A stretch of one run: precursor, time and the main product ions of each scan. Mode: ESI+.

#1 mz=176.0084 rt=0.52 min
76.9984	10
86.0028	36
86.9994	8
95.0082	100
96.0014	8
104.0135	29
106.9999	15
116.0052	58
125.0092	10
146.0078	13

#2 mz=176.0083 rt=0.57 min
86.0022	35
87.9909	4
95.0091	100
96.0040	6
104.0136	33
107.0008	7
116.0053	46
118.0003	5
125.0108	10
146.0051	10

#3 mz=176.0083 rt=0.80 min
76.9983	8
86.0033	38
86.9929	14
95.0072	100
104.0132	25
107.0024	7
109.9856	6
116.0054	14
136.9982	8
146.0118	9

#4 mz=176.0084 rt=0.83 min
76.9975	20
85.9469	9
85.9878	8
86.0013	11
86.9941	14
95.0083	100
102.9491	9
104.0142	26
116.0044	39
146.0044	24

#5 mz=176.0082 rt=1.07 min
76.9970	20
86.0026	28
87.9980	9
95.0087	100
96.0089	8
104.0124	23
107.0002	9
116.0046	35
125.0090	13
146.0065	18

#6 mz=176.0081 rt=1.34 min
86.0032	44
86.9943	11
95.0087	100
104.0143	21
116.0063	38
117.0028	5
125.0108	7
126.0200	6
129.0144	6
146.0082	14

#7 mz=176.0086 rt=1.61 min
86.0044	79
86.9930	28
95.0085	100
96.0006	31
103.9644	9
104.0150	52
116.0057	43
124.9949	10
125.0103	14
146.0075	28

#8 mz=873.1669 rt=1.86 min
548.0569	18
561.0703	33
562.0719	14
591.0793	100
592.0859	28
615.0800	39
657.0897	22
675.1027	21
693.1160	44
711.1250	19

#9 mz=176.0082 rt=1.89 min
76.9975	30
86.0029	48
87.0061	10
95.0093	100
104.0147	95
107.0008	19
116.0076	38
125.0121	15
146.0056	25
154.9792	9

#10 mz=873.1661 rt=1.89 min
546.0462	23
548.0549	20
561.0711	33
573.0808	15
591.0787	100
592.0781	20
615.0861	46
645.1040	17
693.1092	37
711.1365	15

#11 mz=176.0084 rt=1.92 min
76.9980	10
86.0041	31
86.9951	6
95.0094	100
96.0105	6
104.0147	29
107.0030	14
107.9902	8
116.0055	34
125.0109	16

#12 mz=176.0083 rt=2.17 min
76.9973	9
86.0033	46
86.9950	8
95.0102	100
96.0000	10
104.0144	31
116.0061	36
120.9617	7
125.0127	9
146.0080	26

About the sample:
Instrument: Maxis II HD Bruker q-TOF
Study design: A spectral library of natural product standards from the NIH NGC collection, analysed by untargeted LC-MS/MS in positive ionization mode. Each run is a pooled well of pure compounds from a 96-well plate, so there are no experimental groups to compare.
Run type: standard
Material: 2-hydroxy-1-phenyl-5,6,7,8-tetrahydropyrrolizin-3-one
Dataset: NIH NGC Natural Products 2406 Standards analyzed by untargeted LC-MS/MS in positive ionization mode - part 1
